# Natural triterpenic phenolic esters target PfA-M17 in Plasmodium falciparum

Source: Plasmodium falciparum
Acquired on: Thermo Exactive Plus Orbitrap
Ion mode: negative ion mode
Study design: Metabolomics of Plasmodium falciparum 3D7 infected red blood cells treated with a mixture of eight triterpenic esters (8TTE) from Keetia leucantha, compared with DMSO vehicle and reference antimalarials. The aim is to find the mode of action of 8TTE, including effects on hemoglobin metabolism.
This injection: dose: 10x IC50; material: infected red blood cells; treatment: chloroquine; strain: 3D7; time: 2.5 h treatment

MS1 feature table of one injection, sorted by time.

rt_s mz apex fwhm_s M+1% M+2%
1165 555.473 8.7e5 6 34 -
1165 688.489 7.6e5 4 - -
1165 664.453 6.6e5 5 - -
1165 683.495 6.0e5 5 - -
1165 554.489 5.3e5 4 - -
1165 709.511 5.0e5 3 - -
1165 553.458 4.7e5 6 - -
1165 682.463 4.4e5 6 - -
1166 386.327 2.8e6 5 - -
1166 290.197 2.0e6 21 - -
1166 373.233 1.8e6 14 22 -
1166 668.484 1.5e6 4 36 -
1166 473.284 1.4e6 6 21 -
1166 694.572 1.2e6 4 46 -
1166 362.283 1.1e6 6 - -
1166 663.469 9.4e5 4 43 -
1166 623.499 7.6e5 4 - -
1166 537.463 5.6e5 5 - -
1166 557.489 5.5e5 5 - -
1166 716.533 5.5e5 5 - -
1166 649.552 5.3e5 4 - -
1166 707.494 5.2e5 4 - -
1166 336.290 5.2e5 4 - -
1166 429.277 4.9e5 4 - -
1166 313.213 3.5e6 7 21 -
1166 357.275 3.3e6 5 20 -
1166 356.207 2.5e6 7 21 -
1166 652.491 1.3e6 5 29 -
1166 681.516 1.2e6 4 40 -
1166 665.485 1.1e6 4 35 -
1166 665.521 9.8e5 4 46 -
1166 719.531 9.7e5 5 47 -
1166 579.473 9.6e5 4 - -
1166 402.339 9.4e5 5 - -
1166 543.223 8.4e5 4 - -
1166 472.287 7.9e5 5 - -
1166 403.236 7.8e5 8 - -
1166 626.547 6.1e5 6 - -
1166 640.526 6.0e5 4 - -
1166 610.552 5.9e5 5 - -
1166 607.505 5.8e5 7 49 -
1166 690.505 5.6e5 4 - -
1166 408.309 5.5e5 7 - -
1166 681.479 5.4e5 5 - -
1166 739.558 5.4e5 5 - -
1166 614.437 5.1e5 8 - -
1166 684.479 4.6e5 4 - -
1166 485.432 4.5e5 5 - -
1167 716.484 1.7e6 4 43 -
1167 527.478 1.6e6 3 35 -
1167 583.504 1.4e6 4 42 -
1167 624.458 1.1e6 7 38 -
1167 634.479 1.1e6 12 41 -
1167 692.484 7.5e5 4 - -
1167 432.330 5.6e5 6 - -
1167 651.531 5.4e5 3 - -
1167 723.527 5.0e5 5 - -
1167 519.452 4.3e5 2 - -
1168 260.186 4.5e6 5 14 14
1168 320.223 2.5e6 6 23 -
1168 593.525 2.3e6 4 37 -
1168 662.583 9.9e5 4 44 -
1168 470.395 8.6e5 5 - -
1168 597.521 5.3e5 4 - -
1168 691.499 5.0e5 6 - -
1168 720.516 4.8e5 3 - -
1168 269.223 4.6e5 17 - -
1168 408.238 2.0e6 6 29 -
1168 703.537 1.8e6 3 44 -
1168 364.260 4.6e5 10 - -
1168 523.411 4.5e5 10 - -
1168 737.543 4.5e5 2 - -
1169 325.202 2.7e6 10 - -
1169 336.218 1.1e6 23 26 -
1169 369.311 7.4e5 16 - -
1169 355.296 7.4e5 13 - -
1169 318.209 4.6e5 4 - -
1169 636.531 2.0e6 8 38 -
1169 636.458 1.5e6 5 36 -
1169 525.390 1.1e6 5 33 -
1169 384.275 1.0e6 5 - -
1169 263.212 9.5e5 4 - -
1169 582.448 9.0e5 13 37 -
1169 469.364 8.9e5 4 - -
1169 539.406 8.5e5 13 - -
1169 452.385 7.9e5 4 - -
1169 354.264 7.4e5 10 - -
1169 359.211 6.8e5 6 - -
1169 499.375 6.3e5 4 - -
1169 596.509 5.6e5 6 - -
1169 617.416 5.2e5 3 - -
1170 435.286 2.7e6 6 30 -
1170 371.246 1.7e6 12 36 31
1170 566.416 1.6e6 4 30 -
1170 535.411 1.3e6 5 32 -
1170 555.400 5.3e5 6 - -
1170 634.441 4.9e5 3 - -
1170 323.234 2.7e6 6 18 -
1170 551.406 2.7e6 6 33 -
1170 604.468 1.9e6 4 36 -
1170 592.432 1.4e6 6 35 -
1170 360.219 1.3e6 6 - -
1170 620.426 1.1e6 4 33 -
1170 638.474 9.7e5 6 36 -
1170 622.442 8.2e5 5 35 -
1170 330.209 6.2e5 5 - -
1170 495.343 5.8e5 16 - -
1171 537.390 4.8e6 4 32 -
1171 568.432 2.0e6 10 32 -
1171 280.179 1.4e6 5 - -
1171 590.416 6.9e5 7 - -
1171 582.411 5.6e5 5 - -
1171 591.437 4.9e5 6 - -
1171 567.400 2.5e6 5 30 -
1171 609.458 2.0e6 6 37 -
1171 374.216 9.0e5 6 - -
1171 597.411 8.3e5 6 - -
1171 404.226 6.8e5 6 - -
1171 648.458 6.1e5 15 - -
1171 589.385 5.4e5 4 - -
1171 295.239 5.4e5 8 - -
1171 624.494 5.2e5 4 - -
1171 620.463 4.7e5 7 - -
1171 527.369 4.4e5 10 - -
1172 286.202 3.3e6 6 16 -
1172 279.160 3.3e6 5 18 -
1172 355.260 2.4e6 17 20 -
1172 536.370 2.0e6 6 30 -
1172 409.270 2.0e6 9 23 -
1172 633.447 1.9e6 4 35 -
1172 349.249 1.6e6 8 21 -
1172 598.443 9.4e5 9 37 -
1172 618.447 8.0e5 5 - -
1172 265.181 6.9e5 8 - -
1172 564.400 5.3e5 5 - -
1172 326.205 5.0e5 10 - -
1172 385.226 4.4e5 8 - -
1173 294.207 2.1e6 11 19 -
1173 644.463 9.6e5 4 36 -
1173 552.401 4.4e5 7 - -
1173 316.228 1.5e6 5 25 -
1173 619.432 1.2e6 4 - -
1173 422.291 1.1e6 6 30 -
1173 747.563 5.0e5 3 - -
1173 649.442 4.7e5 8 - -
1174 385.307 4.2e6 6 21 -
1174 370.215 2.3e6 5 27 37
1174 661.552 2.0e6 4 39 -
1174 410.254 1.4e6 7 - -
1174 441.405 1.1e6 5 30 -
1174 569.416 7.3e5 12 - -
1174 258.207 5.4e5 5 - -
1174 318.228 2.1e6 7 19 -
1174 332.223 1.8e6 5 23 -
1174 293.187 1.4e6 6 - -
1174 386.210 9.9e5 5 - -
1174 298.238 5.3e5 24 - -
1174 275.129 5.2e5 3 - -
1174 465.296 4.5e5 7 - -
1174 494.396 4.5e5 4 - -
1175 346.223 3.1e6 5 18 -
1175 316.249 1.5e6 5 - -
1175 400.233 1.2e6 8 23 -
1175 322.238 1.1e6 5 - -
1175 357.228 8.9e5 12 - -
1175 343.224 8.0e5 4 - -
1175 305.208 4.6e5 4 - -
1175 677.546 4.5e5 3 - -
1175 278.176 3.9e6 5 18 -
1175 325.249 1.8e6 7 19 -
1175 306.207 1.1e6 8 - -
1175 427.353 6.9e5 8 - -
1175 337.207 6.8e5 16 - -
1176 335.210 2.0e6 17 - -
1176 334.179 1.0e6 8 - -
1176 413.265 9.6e5 17 - -
1176 549.390 9.1e5 8 33 -
1176 361.226 7.6e5 4 - -
1176 285.125 7.5e5 4 - -
1176 364.212 7.0e5 8 - -
1176 334.202 6.9e5 11 - -
1176 497.359 5.5e5 12 - -
1176 526.385 4.9e5 16 - -
1176 283.203 4.5e5 6 - -
1177 358.259 3.5e6 8 14 102
1177 326.197 2.8e6 10 - -
1177 306.184 1.4e6 6 - -
1177 579.401 1.2e6 11 29 -
1177 347.233 1.1e6 13 - -
1177 392.244 1.1e6 7 24 -
1177 341.197 1.0e6 7 - -
1177 373.221 6.6e5 6 - -
1177 407.268 6.5e5 6 - -
1177 412.317 4.7e5 4 - -
1177 267.207 4.3e5 5 - -
1177 316.168 2.6e6 4 19 34
1177 384.239 1.6e6 15 21 -
1177 403.259 1.4e6 7 30 -
1177 389.244 1.4e6 7 29 -
1177 464.301 1.1e6 4 27 -
1177 561.390 1.1e6 8 35 -
1177 580.432 8.3e5 12 - -
1177 507.343 7.9e5 6 - -
1177 431.312 6.4e5 19 - -
1177 436.306 6.4e5 4 - -
1177 331.223 5.8e5 10 - -
1177 662.474 5.4e5 6 - -
1177 489.333 5.3e5 3 - -
1177 573.390 4.9e5 3 - -
1177 417.333 4.7e5 4 - -
1178 563.406 3.6e6 4 37 -
1178 593.416 2.5e6 4 33 -
1178 575.406 2.5e6 4 31 -
1178 577.421 1.7e6 4 33 -
1178 589.421 1.5e6 4 26 -
1178 594.448 1.4e6 4 26 -
1178 430.299 7.9e5 7 - -
1178 357.191 6.8e5 4 - -
1178 477.333 6.5e5 4 - -
1178 579.473 6.4e5 7 - -
1178 407.249 4.3e5 5 - -
1178 521.359 2.0e6 5 36 -
1178 581.416 1.8e6 6 30 -
1178 424.306 1.3e6 4 - -
1178 565.421 1.2e6 6 38 -
1178 276.196 6.1e5 6 - -
1178 387.250 5.6e5 14 - -
1179 382.259 4.5e6 9 23 -
1179 509.359 1.7e6 7 31 -
1179 345.247 1.6e6 6 - -
1179 567.473 6.3e5 4 - -
1179 475.124 5.9e5 7 71 -
1179 336.273 4.8e5 6 - -
1179 377.244 4.6e5 47 - -
1179 607.505 4.7e6 5 40 -
1179 440.320 2.7e6 13 14 12
1179 338.233 1.6e6 44 - -
1179 386.254 1.5e6 21 26 -
1179 473.217 1.1e6 4 - -
1179 304.168 9.3e5 7 - -
1179 438.285 6.7e5 9 - -
1179 553.422 6.4e5 6 - -
1179 542.478 5.2e5 7 - -
1179 951.254 4.9e5 8 54 -
1180 373.225 1.0e6 5 - -
1180 704.557 8.4e5 4 40 -
1180 662.583 7.6e5 6 - -
1180 350.281 7.5e5 6 - -
1180 595.505 3.5e6 5 32 -
1180 290.176 1.4e6 5 - -
1180 611.536 1.2e6 5 41 -
1180 680.593 9.1e5 5 41 -
1180 696.588 8.2e5 6 - -
1180 473.347 4.4e5 3 - -
1181 597.521 2.9e6 5 37 -
1181 626.546 2.7e6 5 42 -
1181 431.334 1.6e6 6 20 36
1181 692.557 1.0e6 4 41 -
1181 664.562 9.9e5 4 33 -
1181 593.525 9.8e5 4 46 -
1181 585.520 8.6e5 4 - -
1181 624.530 6.4e5 5 - -
1181 510.227 6.3e5 4 - -
1181 576.510 6.0e5 3 - -
1181 424.354 4.7e5 7 - -
1181 327.298 4.6e5 3 - -
1181 675.600 4.4e5 3 - -
1182 432.330 3.0e6 6 19 -
1182 439.353 2.5e6 8 24 -
1182 362.282 1.2e6 8 - -
1182 555.473 1.1e6 6 31 -
1182 720.661 1.1e6 4 38 -
1182 386.327 9.2e5 6 - -
1182 402.339 9.2e5 5 - -
1182 408.309 8.3e5 6 - -
1182 573.484 7.6e5 5 - -
1182 649.552 7.5e5 4 - -
1182 326.263 7.0e5 4 - -
1182 678.578 6.4e5 5 - -
1182 485.432 6.3e5 6 - -
1182 553.458 6.1e5 5 - -
1182 326.467 5.9e5 3 - -
1182 640.526 5.0e5 5 - -
1182 637.534 4.6e5 3 - -
1182 710.568 4.5e5 4 - -
1182 677.546 4.5e5 4 - -
1182 640.562 1.7e6 4 41 -
1182 427.317 1.5e6 6 24 26
1182 326.318 1.4e6 3 - -
1182 357.312 1.3e6 6 - -
1182 403.272 1.2e6 5 - -
1182 480.344 7.4e5 9 - -
1182 329.207 6.6e5 6 - -
1182 642.542 4.9e5 4 - -
1182 636.567 4.8e5 3 - -
1182 676.489 4.5e5 3 - -
1182 357.247 4.3e5 22 - -
1183 373.270 3.1e6 7 19 -
1183 627.531 2.6e6 4 44 -
1183 328.248 1.7e6 6 17 -
1183 577.494 8.6e5 3 - -
1183 440.337 6.1e5 4 - -
1183 396.238 6.0e5 10 - -
1183 694.573 5.4e5 6 - -
1183 664.490 5.3e5 6 - -
1183 349.226 3.3e6 4 - -
1183 339.228 2.5e6 7 19 -
1183 421.270 1.4e6 7 25 -
1183 389.317 1.2e6 4 - -
1183 351.223 9.9e5 4 - -
1183 336.194 7.7e5 5 - -
1183 343.224 6.1e5 5 - -
1183 581.525 6.0e5 3 - -
1183 321.195 5.8e5 10 - -
1183 682.500 4.6e5 3 - -
1184 311.234 2.0e6 14 21 -
1184 285.218 1.5e6 17 - -
1184 342.264 1.3e6 7 - -
1184 290.189 6.3e5 3 - -
1184 346.259 4.8e5 8 - -
1184 608.537 2.4e6 4 39 18
1184 314.233 2.3e6 6 20 12
1184 336.254 1.0e6 15 22 -
1184 375.249 9.2e5 9 - -
1184 319.215 7.3e5 6 - -
1184 347.210 4.5e5 6 - -
1185 385.270 4.4e6 11 22 -
1185 371.254 2.5e6 20 - -
1185 373.234 1.5e6 5 20 -
1185 344.263 1.4e6 7 - -
1185 250.181 7.2e5 7 - -
1186 369.275 4.2e6 17 21 -
1186 317.200 3.0e6 5 19 34
1186 365.280 1.2e6 6 24 -
1186 401.257 9.9e5 6 - -
1186 508.375 8.3e5 5 26 -
1186 324.254 7.4e5 7 - -
1187 313.249 2.8e6 8 19 -
1187 474.391 1.2e6 6 27 -
1187 450.346 9.1e5 6 - -
1187 337.213 6.7e5 6 - -
1187 338.270 4.8e5 6 - -
1187 514.422 1.1e6 4 33 -
1187 596.464 1.0e6 4 30 -
1187 485.395 5.7e5 4 - -
1187 540.401 5.4e5 9 - -
1188 265.192 3.6e6 5 17 -
1188 525.390 3.0e6 4 26 -
1188 365.244 2.1e6 17 23 -
1188 291.197 2.0e6 4 14 54
1188 557.489 1.6e6 4 39 -
1188 511.374 1.4e6 6 27 -
1188 499.375 1.2e6 4 23 -
1188 530.417 1.0e6 4 29 -
1188 598.443 9.7e5 6 38 -
1188 645.553 9.5e5 4 42 -
1188 556.432 8.9e5 4 - -
1188 389.302 8.9e5 4 - -
1188 529.385 8.3e5 8 - -
1188 477.354 7.8e5 4 - -
1188 471.380 6.8e5 11 - -
1188 497.395 6.4e5 6 - -
1188 279.244 6.1e5 4 - -
1188 570.448 5.9e5 4 - -
1188 544.432 5.5e5 5 - -
1188 542.417 5.0e5 5 - -
1188 554.416 4.9e5 5 - -
1188 527.406 4.6e5 5 - -
1188 406.280 4.5e5 5 - -
1188 336.200 4.5e6 4 - -
1188 531.401 3.4e6 7 29 -
1188 345.239 2.4e6 6 18 -
1188 335.204 2.3e6 4 9 -
1188 459.344 1.4e6 4 26 -
1188 539.406 7.1e5 6 - -
1188 586.479 6.8e5 4 - -
1188 527.369 6.1e5 8 - -
1188 516.401 6.1e5 4 - -
1188 528.401 6.0e5 3 - -
1188 459.111 5.4e5 6 57 -
1188 566.453 4.3e5 11 - -
1189 337.249 3.9e6 7 20 -
1189 501.390 3.8e6 4 29 -
1189 487.411 3.3e6 3 29 -
1189 584.464 1.1e6 5 39 -
1189 568.432 1.0e6 4 36 -
1189 515.406 3.0e6 4 27 -
1189 341.196 2.8e6 5 19 -
1189 340.249 1.7e6 21 23 -
1189 567.437 1.3e6 7 28 28
1189 600.459 1.2e6 4 36 -
1189 369.311 1.1e6 15 28 -
1189 561.390 9.1e5 5 30 -
1189 306.184 8.2e5 6 - -
1189 451.354 7.9e5 7 - -
1189 661.552 7.5e5 5 45 -
1189 526.458 7.4e5 17 - -
1189 470.396 5.6e5 7 - -
1189 407.268 4.5e5 6 - -
1190 370.215 4.4e6 4 25 34
